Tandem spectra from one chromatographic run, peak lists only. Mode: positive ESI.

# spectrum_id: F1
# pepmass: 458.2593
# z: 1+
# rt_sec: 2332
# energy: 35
      mass         RA
  162.8829        132
  165.0319         61
  175.1378         60
  191.1854         69
  207.2228        116
  210.1126         78
  220.1100        270
  221.1027        999
  222.1936         63
  271.2281        118
  276.8130         59
  279.1766         72
  295.0606         63
  296.1909        532
  309.1129         74
  329.1546        159
  375.0874         61
  377.2166        101
  383.9175        159
  392.1998        285
  398.9295        244
  400.3859        277
  414.1159        317
  434.4984         68
  440.3343        424
  441.2696        359
  442.1231        171
  448.7068        224
$$$$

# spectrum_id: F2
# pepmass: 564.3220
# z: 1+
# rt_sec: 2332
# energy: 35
      mass         RA
  177.0806         18
  178.0012         11
  220.9382         13
  235.0399         11
  265.1520         11
  297.3042         19
  298.1910         14
  299.1803         12
  341.2116         17
  342.3047         16
  343.2471         10
  368.0756         11
  377.0211         10
  385.2202        610
  386.2298        872
  387.1674        999
  435.2454         16
  548.3143         21
$$$$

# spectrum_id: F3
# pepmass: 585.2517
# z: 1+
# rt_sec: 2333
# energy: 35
      mass         RA
  303.0625         30
  389.9426         19
  395.3508         57
  398.0527         18
  405.2822         40
  409.3677         62
  413.2391         28
  423.3744        999
  425.2129         23
  443.3516         25
  453.3381         28
  463.2209         40
  464.4827         40
  477.9279         27
  495.3298         27
  502.9312         21
  519.1099         23
  525.1237         43
  531.3619         78
  537.1891         26
  540.4114         26
  541.2730         70
  542.4307         54
  547.0726         37
  549.2418         58
  561.1858         23
  565.6780         68
  567.1154        386
$$$$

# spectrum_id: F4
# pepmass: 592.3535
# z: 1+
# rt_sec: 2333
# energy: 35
      mass         RA
  177.0826         12
  191.0077         21
  220.9804         10
  264.9208         18
  279.0968         12
  296.9901         24
  341.3901         28
  385.2466        999
$$$$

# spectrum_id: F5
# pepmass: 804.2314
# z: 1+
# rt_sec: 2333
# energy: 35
      mass         RA
  258.1229         35
  259.1276         20
  268.1765         12
  286.0822         95
  287.0142         75
  288.0120         52
  289.2210         25
  301.0619        914
  302.1302        999
  303.1546        638
  304.1027        251
$$$$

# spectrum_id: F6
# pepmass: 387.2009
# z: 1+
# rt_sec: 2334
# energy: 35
      mass         RA
  132.9993         28
  160.9897         60
  167.0986        256
  180.7879         30
  184.9341         83
  193.0471         76
  205.0093         39
  220.8697         33
  225.0803        999
  227.0284         39
  237.0314         33
  271.0586         72
  275.3226         29
  282.0731         54
  314.3490        324
  315.3338         96
  325.2684         80
  326.4034        229
  327.1841        266
  342.3538         73
  343.2615         80
  344.9475         27
  352.0270         27
  355.3809         64
  358.1438         62
  368.9626        509
  373.3003         65
  378.2379         39
$$$$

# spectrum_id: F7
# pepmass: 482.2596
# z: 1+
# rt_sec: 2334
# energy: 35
      mass         RA
  229.1752        110
  234.1653         74
  277.1482        190
  285.2672         90
  290.0564        114
  295.0980        296
  296.9708        113
  299.9467         70
  303.1052         73
  311.0931         92
  320.2882         87
  330.7873        117
  333.3731         93
  341.0092        162
  351.3879         69
  352.2390         73
  361.1809        112
  410.1407         96
  438.1524        999
  446.3875        661
  447.3195         97
  449.4129        127
  464.1169        720
  465.0637         82
  466.0213         87
  467.3038         72
  472.8675        189
  473.5603         91
$$$$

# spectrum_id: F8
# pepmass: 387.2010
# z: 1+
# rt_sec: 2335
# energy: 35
      mass         RA
  135.0764         65
  139.0487        192
  167.1971         87
  177.1472         61
  182.8241         67
  185.0047         34
  211.1180        243
  218.8540         30
  225.0416        999
  229.2276         39
  262.8736         34
  279.2153         60
  283.1786         98
  287.2029         77
  296.3063        122
  314.3326        846
  315.2403         95
  324.9321         71
  327.3273        201
  343.2662        250
  345.0723         78
  351.0282         32
  356.9408         93
  358.8120        157
  368.3883        307
  369.2327        583
  372.1762         35
  373.2364         36
$$$$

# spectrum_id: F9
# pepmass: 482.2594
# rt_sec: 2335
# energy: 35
      mass         RA
  189.0876        245
  257.2042        215
  267.2364        125
  276.9180        401
  290.1021        134
  294.9568        442
  296.8215        125
  314.1920        262
  318.2409        235
  320.2072        334
  333.1023        410
  334.1588        190
  352.2724        266
  393.3347        183
  407.2607        104
  416.4818        113
  418.7356         99
  422.2083        129
  428.9001        292
  436.1961        167
  437.1026        101
  438.2598        627
  445.4760        197
  447.3255        127
  449.1807        105
  464.4007        999
  465.2498        399
  470.1927        161
$$$$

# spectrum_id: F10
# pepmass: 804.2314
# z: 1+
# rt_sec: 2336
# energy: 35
      mass         RA
  231.0509         10
  258.0656         27
  259.0760         20
  260.1833         13
  286.0724         98
  287.0721         84
  288.0319         53
  289.1122         13
  301.0655        854
  302.0757        999
  303.1137        641
  304.2024        184
  785.4074         11
$$$$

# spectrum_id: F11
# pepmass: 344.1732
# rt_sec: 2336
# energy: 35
      mass         RA
  102.0721         29
  106.0053         68
  147.0272        336
  164.9813        675
  171.9261         40
  182.0129        160
  214.1419         80
  242.0964         26
  249.9467         67
  277.8582         59
  287.1817         42
  288.1002         61
  293.9641         24
  298.3438         85
  300.2911         81
  302.1586         60
  307.2379        118
  308.8417        301
  312.0944         56
  313.9203         29
  315.3547        919
  316.3229        135
  326.3971        999
  327.2402        673
  329.1102         95
  334.0289         43
  335.1716         93
$$$$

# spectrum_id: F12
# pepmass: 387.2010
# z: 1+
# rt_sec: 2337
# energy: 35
      mass         RA
  139.1599         75
  167.0686        419
  192.9825         86
  199.0518         35
  209.1240         32
  210.8998         97
  218.8405         44
  225.1397        571
  229.9585         32
  259.3175         54
  265.0284         80
  267.0575        100
  273.2809         31
  284.1854         31
  287.2087         38
  314.3929        410
  323.1799         68
  325.2158         41
  326.7115        280
  331.9547         36
  339.0892         35
  340.3483        558
  341.3065        398
  351.2501         80
  359.8933         66
  367.1251         77
  369.2171        999
  372.2343         54
$$$$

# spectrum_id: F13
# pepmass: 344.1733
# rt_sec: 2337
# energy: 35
      mass         RA
  102.0117         79
  147.0962        369
  147.9331         59
  164.9770        389
  171.9889         32
  180.1402        107
  182.1165         89
  186.0676         65
  191.8672         72
  241.9990         53
  250.1705        114
  251.1439         74
  254.2560         86
  267.8945         72
  271.2263         39
  273.2495         96
  282.3494        505
  285.7848        117
  290.2574         82
  298.2921        311
  300.3238        132
  309.0911        118
  314.1501         80
  315.3770        663
  321.3116         31
  326.4026        999
  329.4013         46
  335.2891         77
$$$$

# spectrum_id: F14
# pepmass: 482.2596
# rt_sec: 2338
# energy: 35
      mass         RA
  276.2916         56
  277.2830         53
  289.3019         42
  289.9557         79
  298.2718         49
  303.0899         70
  314.8285        161
  320.2036         95
  333.2799        185
  344.4254         59
  352.1505        209
  360.0535         51
  372.2487         61
  394.0514         67
  396.4089         46
  401.3336        103
  407.1297         44
  416.3620         42
  419.0678        117
  421.8791         58
  436.0306        161
  438.3510        253
  446.0070        364
  446.9438        999
  452.5102         64
  464.2249        556
  465.1281        194
  473.2292        291
$$$$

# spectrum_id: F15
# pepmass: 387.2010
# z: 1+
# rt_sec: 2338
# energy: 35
      mass         RA
  139.1036        101
  181.1644         93
  209.2427        140
  235.1077         63
  251.0654        124
  256.1809        124
  258.9814        117
  268.9572        132
  275.3027         68
  283.9843         73
  286.8663        108
  288.0822         89
  293.1528        148
  297.2260         75
  311.1563         94
  317.3429        140
  329.2550        116
  339.0162        123
  343.1855        314
  345.2117        620
  348.1122         91
  351.3724         89
  359.3314         92
  361.0800        116
  365.7469        176
  371.1626        999
  372.2358        962
  374.3974         80
$$$$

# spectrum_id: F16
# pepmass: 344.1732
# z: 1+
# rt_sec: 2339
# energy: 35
      mass         RA
  106.0392         64
  119.1358         78
  145.0184         39
  147.0970        210
  163.1343         31
  164.9951        351
  241.1268         42
  243.2433         37
  253.0199         35
  260.1068         53
  266.0339         85
  272.1470         42
  277.9450         47
  283.7227        224
  285.0669         60
  286.0353         92
  289.1747         36
  295.1891         31
  297.0029         29
  298.2983         63
  302.2294         79
  307.2902         52
  308.6699         71
  316.2006        161
  326.3194        999
  327.2425        443
  335.4141        176
  340.3235         45
$$$$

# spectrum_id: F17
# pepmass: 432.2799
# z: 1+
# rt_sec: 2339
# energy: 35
      mass         RA
  415.2430        999
$$$$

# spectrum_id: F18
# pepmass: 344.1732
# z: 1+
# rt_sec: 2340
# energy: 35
      mass         RA
  120.9908         17
  144.9894         11
  162.8834         35
  164.9526         41
  166.0830         29
  166.9088         63
  182.9496         16
  184.1610         17
  292.8474         31
  300.1498         11
  327.2908         50
  328.1661        137
  328.8185        999
  336.9237         16
$$$$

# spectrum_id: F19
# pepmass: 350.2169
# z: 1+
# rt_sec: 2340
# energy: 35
      mass         RA
  332.1271        999
  333.1925         12
$$$$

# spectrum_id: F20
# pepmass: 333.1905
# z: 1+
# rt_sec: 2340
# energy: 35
      mass         RA
  107.0989         28
  109.1018         21
  126.9707         37
  135.0729        162
  144.9151         88
  149.0827         17
  162.9569         52
  164.9852         28
  171.0714         28
  192.9819         42
  211.2041         33
  219.1684         35
  225.1297         27
  229.0690        166
  240.9086         22
  243.0676         82
  249.0316         67
  261.1326        286
  273.2673         25
  275.1317         25
  279.0895        537
  286.3414         25
  287.3470         26
  289.0385         27
  297.2018        615
  303.0643         23
  305.0964         34
  315.1891        999
$$$$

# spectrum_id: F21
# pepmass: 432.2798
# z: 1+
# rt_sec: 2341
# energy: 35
      mass         RA
  415.1731        999
$$$$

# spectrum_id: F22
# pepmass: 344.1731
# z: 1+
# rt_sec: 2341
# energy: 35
      mass         RA
  121.0211         11
  137.0217         10
  162.9749         40
  165.0589         29
  167.0796         67
  182.9938         17
  292.8862         44
  327.2062         39
  328.2529        160
  328.9369        999
$$$$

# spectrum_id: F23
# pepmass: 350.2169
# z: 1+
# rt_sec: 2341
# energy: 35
      mass         RA
  332.1644        999
  333.2158         16
$$$$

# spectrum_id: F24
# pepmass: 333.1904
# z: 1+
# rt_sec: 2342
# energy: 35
      mass         RA
  107.1011         14
  126.8723         35
  135.0974        205
  144.9582         84
  149.0468         29
  162.9242         77
  165.0679         16
  170.9433         31
  173.0949         19
  189.1513         23
  193.1195         32
  197.0631         17
  201.1441         24
  207.0526         20
  211.0213         20
  215.0664         17
  219.0570         19
  228.9897         33
  231.1382         33
  233.0269         14
  243.1297         52
  249.0830         48
  261.0681        228
  273.0681         13
  279.0675        535
  297.0642        697
  305.0859         13
  315.0877        999
$$$$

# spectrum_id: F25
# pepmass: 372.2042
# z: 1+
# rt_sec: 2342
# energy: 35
      mass         RA
  106.9157         88
  178.1239         65
  188.0265         83
  189.1876         96
  210.2244        111
  221.1711         58
  253.0880         68
  259.1389         64
  261.9988        174
  266.0961         59
  276.2908         95
  290.9175        225
  298.0632        329
  300.2021        147
  308.3424         84
  310.3805        556
  312.3521         34
  314.2848        197
  316.3715        108
  325.3776        154
  340.1768        108
  343.1382         95
  344.0761        214
  345.1995        199
  354.1596        999
  354.8472         51
$$$$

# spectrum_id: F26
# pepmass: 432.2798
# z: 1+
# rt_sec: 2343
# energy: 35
      mass         RA
  415.2374        999
$$$$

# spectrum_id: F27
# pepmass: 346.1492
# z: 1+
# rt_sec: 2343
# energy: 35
      mass         RA
  121.0274         12
  162.9555         38
  166.9070         78
  292.9459         34
  327.1766         27
  328.2409        136
  328.9025        999
$$$$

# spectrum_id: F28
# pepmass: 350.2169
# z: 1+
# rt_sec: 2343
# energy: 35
      mass         RA
  332.1334        999
  333.0443         18
$$$$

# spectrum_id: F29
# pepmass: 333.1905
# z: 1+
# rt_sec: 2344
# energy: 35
      mass         RA
   96.9352         19
  126.9877         50
  133.0106         16
  135.0668        217
  144.9953         85
  149.1183         19
  152.8500         23
  159.0568         33
  161.1454         19
  163.0090         92
  165.0932         16
  171.1334         24
  186.9880         16
  189.0838         22
  192.9898         33
  197.1289         18
  201.0147         44
  215.2525         34
  219.0510         28
  225.1450         20
  231.0944         29
  233.1813         25
  243.2133         81
  249.0813         83
  261.1813        270
  279.1819        606
  297.0388        991
  315.0511        999
$$$$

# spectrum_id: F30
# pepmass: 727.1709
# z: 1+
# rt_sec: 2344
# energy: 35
      mass         RA
  265.2400         13
  309.1173         17
  317.0719        797
  353.1685         16
  359.1061         37
  383.1219         10
  441.1659         12
  459.2994         18
  479.1702        999
  503.2526         27
  547.2030        901
  548.2253         58
  565.0381         99
  709.2139         10
$$$$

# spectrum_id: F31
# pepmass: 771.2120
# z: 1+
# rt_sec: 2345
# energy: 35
      mass         RA
  229.0383         25
  230.1073         14
  257.0751         22
  258.0560         32
  268.0659         22
  271.0624         15
  286.1710         73
  301.0744        999
$$$$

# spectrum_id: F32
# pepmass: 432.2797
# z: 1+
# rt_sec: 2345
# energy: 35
      mass         RA
  271.1607         14
  415.3136        293
  416.2494        999
$$$$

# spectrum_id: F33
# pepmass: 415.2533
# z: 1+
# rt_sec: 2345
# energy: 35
      mass         RA
  130.9286         17
  133.0228        999
  161.0634         14
  174.9980         42
  177.0107        652
  195.0803         18
  203.2532         13
  219.0193         17
  221.0116        383
  223.1752         27
  235.1992         28
  239.1075         80
  265.0055        185
  283.2080        127
  309.2005        210
  311.2719         10
  327.1773        315
  353.1185         72
  367.1009         13
  371.2332        370
  387.2450         11
  396.9825        204
  397.6971         37
  399.2134         21
  405.7555         13
$$$$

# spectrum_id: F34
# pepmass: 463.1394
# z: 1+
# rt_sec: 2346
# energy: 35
      mass         RA
  178.9942         13
  210.9375        145
  213.1077         19
  282.9164         22
  301.0035        999
  347.1899         15
  373.0092         23
  417.3498         17
  445.3403         22
$$$$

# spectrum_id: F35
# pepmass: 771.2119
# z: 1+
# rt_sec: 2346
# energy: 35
      mass         RA
  229.0284         26
  230.0918         14
  257.0338         21
  258.1906         33
  268.1071         21
  285.1053         12
  286.1442         69
  301.0422        999
$$$$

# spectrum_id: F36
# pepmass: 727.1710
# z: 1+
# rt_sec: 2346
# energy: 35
      mass         RA
  265.1253         13
  302.1263         15
  309.1261         12
  317.1095        504
  352.9987         17
  359.1199         30
  415.3038         12
  459.2233         21
  479.0840        650
  503.2492         26
  529.1386         22
  547.1732        999
  548.2864         42
  565.0800         54
  708.4937         10
$$$$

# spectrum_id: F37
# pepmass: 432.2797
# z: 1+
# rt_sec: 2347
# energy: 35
      mass         RA
  415.2047        298
  416.2361        999
$$$$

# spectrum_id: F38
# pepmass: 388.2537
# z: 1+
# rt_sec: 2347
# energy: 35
      mass         RA
  297.1681         17
  371.1404        999
$$$$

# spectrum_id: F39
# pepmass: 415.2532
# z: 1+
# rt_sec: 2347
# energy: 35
      mass         RA
  133.0358        999
  161.0815         12
  175.0747         77
  177.0664        678
  195.1846         20
  218.9210         15
  221.0542        351
  223.1795         33
  235.1135         20
  239.2290         78
  258.8539         11
  265.0431        217
  267.2861         21
  283.3051         79
  309.3224        149
  327.1820        413
  352.9573         67
  371.1478        427
  396.3490         45
  397.1544        158
  405.7544         13
$$$$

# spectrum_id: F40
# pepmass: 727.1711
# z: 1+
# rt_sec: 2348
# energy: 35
      mass         RA
  265.0827         23
  302.1936         18
  309.0323         18
  317.1072        599
  353.0329         13
  359.0543         29
  441.0463         12
  459.2769         20
  461.3085         18
  479.0384        787
  503.3247         24
  529.1400         13
  547.1309        999
  548.2862         63
  564.5505         10
  565.1536         50
  655.1105         11
  709.2554         13
$$$$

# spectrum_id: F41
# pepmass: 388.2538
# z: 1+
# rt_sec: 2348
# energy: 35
      mass         RA
  297.2422         16
  371.1819        999
$$$$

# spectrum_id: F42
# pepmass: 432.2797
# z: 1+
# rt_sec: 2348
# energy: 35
      mass         RA
  415.2093        414
  416.2200        999
$$$$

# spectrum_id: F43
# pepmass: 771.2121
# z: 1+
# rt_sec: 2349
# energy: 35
      mass         RA
  229.0763         38
  230.0591         30
  257.0209         34
  258.0528         53
  268.0342         20
  269.1595         17
  271.1736         11
  285.0261         12
  286.0352        103
  287.0460         20
  301.0873        999
  302.1187        461
$$$$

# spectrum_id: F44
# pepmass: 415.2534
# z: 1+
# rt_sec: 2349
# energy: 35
      mass         RA
  130.9111         48
  132.9432        999
  174.9646         92
  177.0458        822
  178.9746         14
  195.1339         25
  221.0521        375
  223.1953         26
  235.1375         16
  239.1142         77
  265.0718        227
  283.2173        124
  299.1980         12
  307.0992         10
  309.0743        235
  310.2031         10
  324.2910         12
  327.1489        360
  341.0604         14
  353.1874         42
  354.9218         12
  371.1656        528
  379.3640         20
  397.3005        220
$$$$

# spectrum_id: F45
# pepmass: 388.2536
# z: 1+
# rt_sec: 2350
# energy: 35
      mass         RA
  297.1831         12
  371.1602        999
$$$$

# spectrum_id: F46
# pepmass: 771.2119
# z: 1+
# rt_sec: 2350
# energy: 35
      mass         RA
  229.0937         36
  230.1095         32
  257.1616         30
  258.0825         57
  259.1216         10
  268.0731         29
  271.1883         12
  285.2091         18
  286.0646        108
  287.1300         27
  301.1375        999
  302.2004        519
$$$$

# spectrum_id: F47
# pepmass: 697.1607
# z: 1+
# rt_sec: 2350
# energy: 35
      mass         RA
  287.1507        958
  309.2023         19
  317.0527         37
  329.1843         39
  431.1996         23
  449.1132        147
  471.1505         11
  517.1499         90
  521.2228         21
  535.0923        999
  565.1478         47
  577.3116         10
  665.0864         17
  678.2520         36
  679.0992         76
$$$$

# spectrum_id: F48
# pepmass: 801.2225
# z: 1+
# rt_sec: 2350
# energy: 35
      mass         RA
  258.0276         18
  286.0644         87
  301.0511        999
$$$$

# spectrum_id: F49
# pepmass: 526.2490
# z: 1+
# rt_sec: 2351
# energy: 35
      mass         RA
  193.0767         63
  215.2374        124
  288.0140         73
  301.0427         71
  311.1055         67
  327.2194        121
  333.0791        181
  335.1354        213
  338.9327        388
  340.8668         65
  363.9824        216
  381.3184        122
  390.9926        108
  440.3362        105
  448.0096        140
  462.2944         77
  465.5072         63
  466.9142        219
  467.5181        107
  468.3131        461
  473.7486         83
  479.5246        197
  481.3991         85
  482.3593        126
  490.1445        115
  490.9943         94
  508.0986        999
  509.2167        202
$$$$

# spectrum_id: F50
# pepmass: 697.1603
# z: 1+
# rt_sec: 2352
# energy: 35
      mass         RA
  287.0737        999
  317.0869         13
  329.1442         18
  431.2702         30
  448.4470         10
  449.1393        100
  517.1190         39
  521.2138         12
  535.0349        979
  565.1144         23
  661.1428         20
  678.3515         26
  679.2086         36
$$$$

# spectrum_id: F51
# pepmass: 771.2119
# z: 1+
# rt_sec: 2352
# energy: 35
      mass         RA
  229.0817         44
  230.1261         26
  257.0919         30
  258.0607         48
  268.0234         23
  269.1528         12
  271.2154         15
  272.1214         10
  285.9612        128
  287.1445         22
  301.0905        999
  302.1274        508
$$$$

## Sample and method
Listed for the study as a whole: Petroselinum crispum, blank sample
MS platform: LTQ-FT (Thermo Fisher Scientific)
Sample: organism: Petroselinum crispum; treatment: greenhouse grown, 15N labeled; cultivar: Paramount; tissue: shoot
Study: LC-MS analysis of parsley
Repository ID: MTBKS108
